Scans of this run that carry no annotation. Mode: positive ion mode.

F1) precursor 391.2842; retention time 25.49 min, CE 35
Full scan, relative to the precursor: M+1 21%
149.0394:100 149.9741:4 167.0814:16 278.3300:5 278.9911:31 291.1738:3 309.0184:4 327.2458:9 329.0719:3 345.0355:6 347.0909:3 372.1584:4 373.0237:5 374.0694:3

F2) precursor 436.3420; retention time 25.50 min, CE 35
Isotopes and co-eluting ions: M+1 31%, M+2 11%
355.1959:8 372.8904:8 391.0153:100 394.9364:3 417.8424:2 418.7738:3

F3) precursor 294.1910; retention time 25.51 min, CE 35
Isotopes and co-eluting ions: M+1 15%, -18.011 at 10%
101.1106:6 173.1156:2 220.0920:2 231.1656:8 249.0376:100 250.2310:2 253.1192:4 276.0243:16 277.0716:3

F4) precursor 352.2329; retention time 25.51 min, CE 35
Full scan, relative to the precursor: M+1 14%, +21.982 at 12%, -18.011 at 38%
111.0123:26 113.0422:25 123.0346:15 254.9307:18 277.9297:15 287.2881:14 289.0691:71 306.0142:27 307.0641:55 311.2013:53 311.9203:14 316.9367:21 328.7708:23 334.1761:100

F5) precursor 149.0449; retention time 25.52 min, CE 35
107.1150:3 133.0024:100

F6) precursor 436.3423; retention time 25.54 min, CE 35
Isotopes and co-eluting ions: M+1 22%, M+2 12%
279.1197:2 355.0506:8 372.8513:3 390.4065:15 391.1029:100 418.0171:4

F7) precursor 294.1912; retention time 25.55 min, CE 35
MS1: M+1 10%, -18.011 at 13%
101.1208:5 123.1337:3 173.1227:3 230.9069:19 249.2217:100 252.9716:4 276.0634:17 276.9198:5

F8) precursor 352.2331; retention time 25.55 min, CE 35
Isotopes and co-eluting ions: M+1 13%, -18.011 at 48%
113.0306:15 123.1015:12 131.0864:11 199.1153:13 254.9813:11 288.2751:30 288.9745:100 306.0184:14 307.0401:20 308.1006:21 310.8365:23 328.8245:10 334.0976:36 336.8665:8

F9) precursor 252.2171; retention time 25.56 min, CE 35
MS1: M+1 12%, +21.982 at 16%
173.9911:2 207.1286:78 208.1097:2 211.0332:100 213.0497:3 229.0518:17 230.9972:4 234.0529:18 235.1082:6 236.0031:29 237.0621:3

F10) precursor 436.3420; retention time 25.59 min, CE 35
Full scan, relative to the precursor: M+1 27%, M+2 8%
355.2421:3 373.2118:5 390.3437:9 391.0223:100 418.0477:6 426.7058:2

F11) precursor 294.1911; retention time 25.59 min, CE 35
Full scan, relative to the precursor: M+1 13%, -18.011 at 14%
101.0045:3 220.0722:2 229.8438:3 230.9556:13 249.0399:100 253.1032:4 254.0490:4 276.1344:11

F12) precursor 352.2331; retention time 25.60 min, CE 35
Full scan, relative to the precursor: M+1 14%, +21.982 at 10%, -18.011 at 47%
113.0512:15 131.1725:19 254.8253:25 271.2858:13 278.0930:26 288.7037:100 289.3112:18 305.8859:12 307.1199:16 310.1084:13 311.2408:82 316.9003:16 322.7953:12 334.1285:93

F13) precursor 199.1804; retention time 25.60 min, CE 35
74.0712:71 100.1400:26 127.0123:4 153.1002:3 158.0017:100 163.1478:3 171.1464:4 181.0940:20 189.9958:4

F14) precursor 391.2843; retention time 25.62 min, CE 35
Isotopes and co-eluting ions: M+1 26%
149.0720:100 150.1068:3 166.9871:24 260.0198:13 260.8569:10 278.9272:39 309.3444:3 327.0965:9 329.2200:4 344.8667:5 347.0889:6 349.0125:3 349.8883:4 373.0097:3

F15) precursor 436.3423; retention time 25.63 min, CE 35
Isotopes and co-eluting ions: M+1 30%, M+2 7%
149.1939:2 279.0244:2 355.1669:6 373.0005:10 390.4251:21 391.1278:100 401.0048:2 418.1033:5

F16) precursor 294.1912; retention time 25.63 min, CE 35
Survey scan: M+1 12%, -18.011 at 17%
99.0857:2 101.0453:2 123.0485:3 230.1931:5 231.0963:11 234.2484:2 249.1966:100 252.8627:3 253.9756:3 276.1958:8 277.2064:5 287.7001:4

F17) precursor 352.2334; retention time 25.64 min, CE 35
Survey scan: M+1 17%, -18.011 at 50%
113.1124:17 123.1018:18 131.0495:23 171.1275:14 179.2231:11 181.2042:13 231.1013:11 288.8148:100 305.9942:12 306.9623:26 311.1747:44 315.8725:11 324.0804:13 334.2879:60

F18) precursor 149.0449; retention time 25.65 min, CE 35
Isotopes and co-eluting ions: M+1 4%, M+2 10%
102.9956:2 107.1212:3 121.0014:10 131.0886:6 133.0277:100 136.8926:3 139.9494:4

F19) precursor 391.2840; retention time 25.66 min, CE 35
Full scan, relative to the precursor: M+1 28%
149.0166:100 150.0984:6 167.0328:26 259.7603:5 278.9902:39 280.0660:4 309.0804:4 310.3016:3 326.9746:9 345.0218:6 346.0178:3 347.1479:7 349.3230:3 373.1319:3

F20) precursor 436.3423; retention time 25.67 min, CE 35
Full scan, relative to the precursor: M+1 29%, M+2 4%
169.0977:2 355.0583:9 372.8249:7 391.0262:100 418.1042:3

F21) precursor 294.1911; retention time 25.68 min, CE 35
99.0212:2 101.0110:3 123.1008:2 172.8665:3 221.2764:2 249.1219:100 253.1250:3 276.2116:6

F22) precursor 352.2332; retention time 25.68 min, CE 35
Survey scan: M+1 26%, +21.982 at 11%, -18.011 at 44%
115.1465:17 125.0937:26 130.9964:16 141.0857:16 230.8555:14 255.0515:24 287.8752:26 288.8637:81 305.8698:18 307.1774:32 308.1063:19 311.2046:30 334.1657:100 335.2492:26

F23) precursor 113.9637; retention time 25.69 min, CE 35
58.0787:3 68.9229:2 72.0140:39 73.0122:100 79.0416:26 82.0530:15 86.0151:8 87.9903:3 96.0944:24 97.1291:5 99.0775:9

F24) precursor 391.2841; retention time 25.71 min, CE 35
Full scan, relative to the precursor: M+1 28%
149.0374:100 150.1394:4 167.0128:22 260.0834:11 260.7547:11 278.9301:39 308.9867:4 326.9907:11 345.1421:4 346.1124:5 349.8221:3 350.9384:3 372.1436:4 373.1279:4

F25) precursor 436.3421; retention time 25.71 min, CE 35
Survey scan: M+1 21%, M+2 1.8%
279.1881:3 355.2206:5 372.4280:4 389.8076:4 391.0608:100 417.7489:3

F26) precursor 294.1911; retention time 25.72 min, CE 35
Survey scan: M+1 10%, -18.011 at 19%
181.1667:3 221.9436:2 230.9503:15 249.2193:100 252.9310:5 276.1005:16 285.9206:2 288.8783:2

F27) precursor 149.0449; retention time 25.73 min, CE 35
93.0729:3 107.0588:4 121.0742:4 131.0777:3 133.0213:100

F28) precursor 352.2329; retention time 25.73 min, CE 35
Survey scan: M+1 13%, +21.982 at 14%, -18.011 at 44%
113.1531:29 114.9991:13 123.0781:20 131.0636:20 178.7881:17 288.2154:23 288.9510:88 306.3324:18 309.0440:12 310.7086:34 311.3807:42 328.9332:23 334.1740:100 337.1357:17

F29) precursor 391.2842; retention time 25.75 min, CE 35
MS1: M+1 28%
148.9931:100 150.1216:4 167.0405:19 260.0032:7 260.8126:13 278.8916:37 309.0749:4 327.1213:15 344.9813:5 346.2053:6 347.0984:5 348.8846:5 372.3140:5 373.1463:4

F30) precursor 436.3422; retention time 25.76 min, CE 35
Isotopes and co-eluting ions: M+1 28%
355.3305:10 372.9313:8 390.4464:19 391.0505:100 399.7428:3 412.7054:2 418.0799:6 419.4355:2

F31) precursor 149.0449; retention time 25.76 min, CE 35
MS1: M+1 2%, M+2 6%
93.0864:2 107.0953:3 121.0525:4 133.0964:100

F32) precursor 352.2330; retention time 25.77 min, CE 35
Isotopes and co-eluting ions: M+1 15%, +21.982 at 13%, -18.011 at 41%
111.1365:10 113.0048:34 123.0398:18 125.1003:11 131.1371:9 139.0577:9 288.1533:18 288.9803:100 307.0308:35 311.1603:83 316.2605:9 328.7481:11 334.0605:70 342.7536:12

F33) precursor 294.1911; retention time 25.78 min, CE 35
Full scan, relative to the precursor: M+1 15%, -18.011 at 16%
101.1020:3 123.0536:4 173.1236:3 231.2013:9 249.1270:100 253.0560:5 276.1429:11

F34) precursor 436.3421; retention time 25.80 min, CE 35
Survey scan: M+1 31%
354.4165:3 355.2054:11 373.0742:2 391.1562:100 418.5042:5

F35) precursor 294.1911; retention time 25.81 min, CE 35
123.1188:4 180.9612:3 229.2855:2 231.2371:3 236.0824:3 248.9788:100 253.0446:9 276.1789:12 277.1874:3

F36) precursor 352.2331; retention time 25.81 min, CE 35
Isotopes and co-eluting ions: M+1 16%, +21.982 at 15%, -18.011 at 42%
112.9557:14 124.9270:16 131.0895:27 179.1790:15 255.0273:15 271.0367:39 274.7720:16 279.0793:12 289.0518:95 292.3223:12 307.2130:17 310.9763:72 334.3459:100 335.3564:17

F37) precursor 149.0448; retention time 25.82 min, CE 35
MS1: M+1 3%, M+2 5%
107.0708:3 131.1438:2 133.0463:100

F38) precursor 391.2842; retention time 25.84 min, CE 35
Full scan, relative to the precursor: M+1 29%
149.0498:100 167.0266:19 260.2327:12 260.9482:8 278.9414:44 309.0600:3 326.9820:11 329.1413:3 344.8621:5 346.9329:5 349.8357:3 372.2091:3 373.1012:5 374.2230:3

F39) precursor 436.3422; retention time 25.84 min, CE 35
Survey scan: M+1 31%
355.2918:6 372.8105:5 390.9728:100 418.2625:4

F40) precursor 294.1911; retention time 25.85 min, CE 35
230.9705:9 249.0723:100 252.9071:4 253.8167:2 276.1315:7 277.1903:3 285.3007:3

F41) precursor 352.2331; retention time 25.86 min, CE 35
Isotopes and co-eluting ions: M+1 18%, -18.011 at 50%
130.9473:13 216.1149:10 254.9992:10 278.0537:14 279.1381:13 288.0704:23 288.8499:100 305.9581:20 307.0354:30 307.9388:11 310.0245:11 311.1409:100 334.0903:91 335.0366:18

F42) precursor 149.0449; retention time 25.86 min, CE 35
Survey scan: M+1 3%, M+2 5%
93.0861:3 107.1266:5 121.0354:8 133.0319:100

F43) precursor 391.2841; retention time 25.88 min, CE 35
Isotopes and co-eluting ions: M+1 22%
149.0408:100 150.0460:5 167.0874:24 260.0579:12 260.8470:10 278.9268:40 308.9892:6 327.0242:9 329.0128:4 344.9987:8 347.0466:5 349.9326:6 372.8296:6 374.8979:4

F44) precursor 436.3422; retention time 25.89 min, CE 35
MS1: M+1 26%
355.0638:16 373.0995:5 390.3398:11 391.0161:100 400.0235:2 401.0592:3 413.3372:3 418.2406:6

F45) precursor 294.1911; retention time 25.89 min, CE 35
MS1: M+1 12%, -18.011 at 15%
101.1157:3 231.2471:2 249.2151:100 252.9539:5 253.9409:3 276.1703:14 277.0029:6

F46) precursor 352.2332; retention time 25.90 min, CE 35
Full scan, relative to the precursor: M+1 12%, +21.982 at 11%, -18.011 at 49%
111.0931:12 113.0132:18 117.0999:9 123.1146:11 141.1642:12 271.3113:9 288.1930:21 289.0032:81 292.1787:12 306.9408:24 311.0738:36 320.7655:8 332.3857:16 334.2271:100

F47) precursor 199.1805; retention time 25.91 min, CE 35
71.9526:3 74.0608:69 100.1190:25 111.1342:3 126.9320:3 153.1413:4 155.0202:3 158.0121:100 171.0604:2 181.1783:22

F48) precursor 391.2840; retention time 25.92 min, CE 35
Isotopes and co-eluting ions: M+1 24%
149.0341:100 150.1360:4 167.0155:33 259.8003:9 278.9797:45 309.0109:4 327.0789:8 344.9265:7 345.9907:4 347.0508:6 351.0106:4 372.0677:7 373.0709:5 374.0221:4

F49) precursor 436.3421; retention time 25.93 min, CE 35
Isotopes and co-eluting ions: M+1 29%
355.2236:14 372.3459:2 373.1344:6 390.9620:100 418.0935:5

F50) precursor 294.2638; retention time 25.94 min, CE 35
101.0687:2 231.0516:7 249.1032:100 252.9878:3 276.1305:7

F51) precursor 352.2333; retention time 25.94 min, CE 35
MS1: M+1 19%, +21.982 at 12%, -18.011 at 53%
113.1338:13 131.0706:12 179.1314:10 253.9937:11 270.9185:14 288.7692:100 305.9980:10 306.8940:13 310.9936:49 316.3600:10 328.7650:21 331.2841:10 334.1141:52 335.0246:12

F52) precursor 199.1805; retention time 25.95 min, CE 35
74.1034:66 100.0953:27 117.1426:6 153.1056:3 158.0008:100 163.1610:2 171.1509:4 181.1651:16 189.9944:4

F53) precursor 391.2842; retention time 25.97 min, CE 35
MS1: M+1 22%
149.0560:100 150.0765:5 167.0484:16 278.8596:41 279.7311:3 309.1853:6 327.0040:11 344.9733:6 346.1393:6 348.9224:4 349.9390:4 371.9166:3 372.8762:8 374.0720:4

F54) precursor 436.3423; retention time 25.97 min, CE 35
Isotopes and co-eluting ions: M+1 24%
355.0840:16 373.0071:6 390.3828:23 391.0638:100 427.0948:2

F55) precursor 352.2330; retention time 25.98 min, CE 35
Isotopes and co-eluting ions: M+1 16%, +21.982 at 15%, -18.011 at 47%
113.0995:23 115.0834:11 123.0632:13 141.0667:8 181.0845:11 278.1031:8 288.7359:100 306.2556:11 307.2138:12 311.1686:35 316.9268:10 328.8277:20 334.2096:85 335.1592:10

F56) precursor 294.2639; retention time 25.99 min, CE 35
101.0206:2 231.0551:11 249.0598:100 252.9429:4 253.8996:3 258.0860:3 276.2108:15

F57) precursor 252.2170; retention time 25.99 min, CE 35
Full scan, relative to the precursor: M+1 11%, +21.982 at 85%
118.1083:4 175.1648:4 175.9401:2 182.0969:3 205.9572:16 207.2625:100 208.1520:4 211.0368:58 223.8367:3 228.8989:22 234.2493:28 234.9499:5 235.9302:14 237.1378:6

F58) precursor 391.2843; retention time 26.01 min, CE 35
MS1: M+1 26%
149.1143:100 150.0602:4 167.0011:22 260.0284:8 278.9505:42 327.0169:10 328.1647:4 329.0438:4 345.0330:6 346.0410:5 347.0405:6 372.1112:4 373.1253:6 374.0769:4

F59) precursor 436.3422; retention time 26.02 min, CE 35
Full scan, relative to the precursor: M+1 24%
149.1574:3 354.9094:6 372.8756:8 390.4207:12 391.0450:100 394.7481:3 418.0047:6

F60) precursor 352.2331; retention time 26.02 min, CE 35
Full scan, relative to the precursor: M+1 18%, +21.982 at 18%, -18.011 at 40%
125.0008:11 131.1217:20 171.0966:10 179.1326:14 230.2788:13 270.9664:10 282.0035:9 288.7039:100 305.9927:8 306.9258:19 311.1895:44 334.1735:83 335.6835:11 337.7508:12

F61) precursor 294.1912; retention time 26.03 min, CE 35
173.0357:3 220.0049:2 230.8579:15 249.2384:100 253.0806:4 253.9505:2 276.1451:16 277.2773:3

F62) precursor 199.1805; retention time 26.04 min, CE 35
74.0576:71 139.1635:3 153.0002:5 158.0088:100 163.0419:3 181.1213:20 186.9273:2 190.0515:5

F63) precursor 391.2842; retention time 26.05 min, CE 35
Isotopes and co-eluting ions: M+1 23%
149.0815:100 150.1573:5 167.0073:23 259.8907:4 279.0661:34 309.0530:5 327.0457:9 345.1095:5 346.2419:4 347.1567:5 349.9763:4 372.0901:7 373.0835:6 374.0886:4

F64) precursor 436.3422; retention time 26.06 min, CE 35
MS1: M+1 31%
279.0912:2 355.1391:7 373.1943:11 391.1655:100 395.2596:2 418.1350:14

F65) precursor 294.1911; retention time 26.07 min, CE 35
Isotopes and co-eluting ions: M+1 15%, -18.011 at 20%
101.0560:4 123.0151:2 173.0723:3 181.0052:3 230.7496:6 249.1634:100 251.2910:2 252.9877:7 276.1050:7 276.9688:3

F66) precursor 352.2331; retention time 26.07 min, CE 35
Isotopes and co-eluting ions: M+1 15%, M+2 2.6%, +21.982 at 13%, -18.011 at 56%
113.0764:30 115.0527:18 141.1288:20 170.8490:11 179.2031:19 255.0678:12 270.9411:21 289.1813:66 294.0204:10 306.1321:26 307.0295:27 311.0022:67 334.0180:100 335.1878:30

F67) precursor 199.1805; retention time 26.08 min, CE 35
72.0936:3 74.0556:64 100.0831:24 126.9742:3 141.1299:2 153.1236:3 157.9497:100 163.0236:3 175.9964:2 181.1369:19

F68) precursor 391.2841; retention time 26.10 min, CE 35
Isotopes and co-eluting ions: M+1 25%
149.0188:100 149.9999:4 166.9671:22 261.2864:4 278.9556:43 309.0717:5 326.9752:14 328.2864:5 344.9861:5 345.8646:4 347.0692:6 354.9270:4 372.1314:5 373.3139:7

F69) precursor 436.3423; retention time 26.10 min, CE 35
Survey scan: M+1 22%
355.1966:10 373.0228:4 390.9592:100 395.2526:2 417.8304:7

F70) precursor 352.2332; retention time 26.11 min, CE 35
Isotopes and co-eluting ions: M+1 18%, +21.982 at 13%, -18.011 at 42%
113.0988:42 123.0599:17 131.0671:11 141.0097:12 176.8944:7 179.1420:11 181.0487:8 193.1840:10 265.0713:14 288.7820:100 306.7465:27 309.2759:10 311.0547:20 334.2710:88

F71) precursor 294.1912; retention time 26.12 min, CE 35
123.0559:6 230.2481:5 230.9700:13 249.1962:100 252.9848:4 253.9441:5 259.0847:2 276.0392:14 277.1421:3

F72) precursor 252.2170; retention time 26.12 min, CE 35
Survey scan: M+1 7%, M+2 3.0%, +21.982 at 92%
140.1200:4 154.1550:4 176.2035:5 189.1126:6 193.0927:9 196.0996:7 205.8628:4 207.1659:100 210.9418:94 223.8220:7 227.0499:4 229.0386:9 233.9887:52 235.9699:15

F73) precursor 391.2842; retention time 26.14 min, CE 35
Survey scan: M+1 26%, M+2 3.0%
149.0638:100 150.1286:6 167.0865:21 278.9289:41 279.8886:5 309.1672:5 327.0863:13 345.0014:6 346.1991:4 347.1773:7 348.9274:3 372.1007:5 373.0959:4 374.1754:4

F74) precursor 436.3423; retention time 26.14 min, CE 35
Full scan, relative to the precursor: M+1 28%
279.0575:3 355.3257:7 373.1123:7 391.0063:100 394.8084:2 418.3789:9 419.1578:2

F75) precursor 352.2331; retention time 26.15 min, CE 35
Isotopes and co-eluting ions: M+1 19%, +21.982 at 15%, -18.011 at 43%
111.1351:13 113.1263:15 123.1617:16 179.2201:17 254.8510:12 270.9962:7 287.9206:13 288.9626:100 306.8426:11 310.9295:19 311.7101:7 334.2377:45 335.2436:9 336.8435:8

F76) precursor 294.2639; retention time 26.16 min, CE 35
172.8229:2 230.9755:14 249.2169:100 252.8633:7 276.0884:13 277.2350:4 284.7935:2

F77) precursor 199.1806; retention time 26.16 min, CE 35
74.0962:74 100.1155:26 117.1198:3 127.0045:3 139.1364:2 158.0503:100 163.0797:5 171.1052:3 181.0756:21 182.0220:2 189.9274:6

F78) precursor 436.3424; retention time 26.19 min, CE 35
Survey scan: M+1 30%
208.9703:2 259.7940:4 337.2823:2 355.2024:11 373.3338:7 390.9268:100 395.1944:3 417.8978:3

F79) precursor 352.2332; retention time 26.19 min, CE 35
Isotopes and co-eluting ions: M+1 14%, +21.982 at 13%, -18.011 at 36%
100.9717:11 112.9395:20 177.1680:9 179.1969:8 254.7520:15 255.8311:7 271.0793:14 289.0799:100 306.2593:12 306.9915:15 311.0955:22 316.0372:12 317.1320:8 334.1450:77

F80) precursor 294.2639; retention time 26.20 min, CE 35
249.1278:100 253.2051:3 276.1783:16 277.1623:3

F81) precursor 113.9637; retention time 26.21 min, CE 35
55.0522:5 68.0567:7 72.0699:63 73.0028:100 83.8909:12 86.0343:13 86.9911:16 90.9682:6 101.8627:56

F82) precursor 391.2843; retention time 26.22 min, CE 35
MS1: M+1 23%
149.0401:100 166.9393:26 259.2901:4 260.1509:7 260.8073:9 278.8958:40 279.9512:3 308.9289:3 326.9882:9 345.1234:6 346.3235:3 347.0974:6 372.1794:4 373.0134:6

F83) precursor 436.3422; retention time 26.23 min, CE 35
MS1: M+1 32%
355.0609:11 373.0896:4 390.9302:100 418.0917:3

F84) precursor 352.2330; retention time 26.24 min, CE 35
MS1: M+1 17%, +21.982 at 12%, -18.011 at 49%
113.1301:45 115.0925:18 125.0764:11 131.1442:30 179.2016:13 215.0727:15 288.2866:62 288.9998:100 306.2143:21 307.0448:17 311.2147:24 334.0917:93 335.0392:19 335.9489:11

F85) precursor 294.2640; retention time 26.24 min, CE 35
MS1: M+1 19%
100.9579:2 231.1829:4 249.1277:100 253.1094:4 254.0201:3 276.1219:10 277.3113:3

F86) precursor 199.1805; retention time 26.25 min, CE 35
100.1358:20 127.0146:3 153.0327:3 155.0676:2 157.9846:100 181.1753:15 190.1279:3

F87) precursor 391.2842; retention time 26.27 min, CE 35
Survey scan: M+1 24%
149.0186:100 149.9864:6 166.9601:17 278.8773:40 298.2065:3 309.0913:6 327.0172:12 329.1142:5 344.9849:10 347.2672:6 349.8225:5 354.9974:3 372.0712:4 373.0441:5

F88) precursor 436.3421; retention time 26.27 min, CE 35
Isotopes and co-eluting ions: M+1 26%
149.0413:3 354.7696:4 372.9687:8 390.9519:100 418.2396:5

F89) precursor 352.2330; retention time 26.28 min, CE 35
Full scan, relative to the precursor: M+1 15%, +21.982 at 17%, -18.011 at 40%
111.0927:10 113.1331:14 123.1515:13 125.0898:7 141.0193:8 255.1204:10 278.3459:8 287.7480:15 288.8402:100 307.1008:11 311.0260:24 331.8459:10 334.2881:51 335.2531:9

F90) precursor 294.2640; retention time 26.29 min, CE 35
123.0753:2 180.9732:2 231.1139:9 249.0404:100 253.8301:2 276.1599:7

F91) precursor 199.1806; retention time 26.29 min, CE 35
72.0394:2 74.0313:60 100.0840:23 127.0788:3 153.1748:5 158.0439:100 163.1108:4 178.1963:4 181.1476:19 183.9262:2

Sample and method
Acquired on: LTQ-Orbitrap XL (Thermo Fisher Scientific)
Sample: blank or medium control
Title: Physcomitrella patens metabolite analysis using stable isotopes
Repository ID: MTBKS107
